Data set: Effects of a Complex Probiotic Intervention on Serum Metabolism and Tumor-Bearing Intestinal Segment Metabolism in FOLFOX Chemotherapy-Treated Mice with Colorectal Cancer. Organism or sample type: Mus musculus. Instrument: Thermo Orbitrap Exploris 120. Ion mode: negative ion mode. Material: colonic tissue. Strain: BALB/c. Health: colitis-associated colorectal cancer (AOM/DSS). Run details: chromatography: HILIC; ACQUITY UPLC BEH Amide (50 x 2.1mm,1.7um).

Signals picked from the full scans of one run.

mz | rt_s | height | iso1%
114.030 | 88 | 7.8e5 | -
195.010 | 88 | 7.2e5 | -
325.183 | 88 | 3.2e5 | -
403.055 | 88 | 3.0e5 | -
158.033 | 88 | 3.0e5 | -
112.003 | 88 | 2.3e5 | -
165.055 | 88 | 2.2e5 | -
880.555 | 88 | 2.1e5 | -
315.173 | 88 | 2.1e5 | -
952.588 | 88 | 2.0e5 | -
132.946 | 88 | 1.7e5 | -
82.954 | 88 | 1.6e5 | -
356.217 | 88 | 1.6e5 | -
908.586 | 88 | 1.6e5 | -
266.993 | 89 | 1.7e6 | 8
79.957 | 89 | 1.6e6 | -
220.031 | 89 | 5.5e5 | -
129.055 | 89 | 5.3e5 | -
140.010 | 89 | 3.3e5 | -
840.574 | 89 | 3.1e5 | -
188.035 | 89 | 2.7e5 | -
339.057 | 89 | 2.7e5 | -
214.995 | 89 | 2.6e5 | -
211.027 | 89 | 1.9e5 | -
924.581 | 89 | 1.7e5 | -
309.279 | 89 | 1.7e5 | -
331.077 | 89 | 1.6e5 | -
340.926 | 89 | 1.6e5 | -
237.054 | 89 | 1.6e6 | -
164.057 | 89 | 3.8e5 | -
176.980 | 89 | 2.0e5 | -
112.985 | 90 | 8.6e5 | -
181.050 | 90 | 5.2e5 | -
279.147 | 90 | 3.8e5 | -
98.020 | 90 | 2.2e5 | -
175.024 | 90 | 2.1e5 | -
322.115 | 90 | 1.9e5 | -
435.196 | 90 | 1.6e5 | -
88.004 | 91 | 8.2e5 | -
315.123 | 91 | 8.0e5 | 16
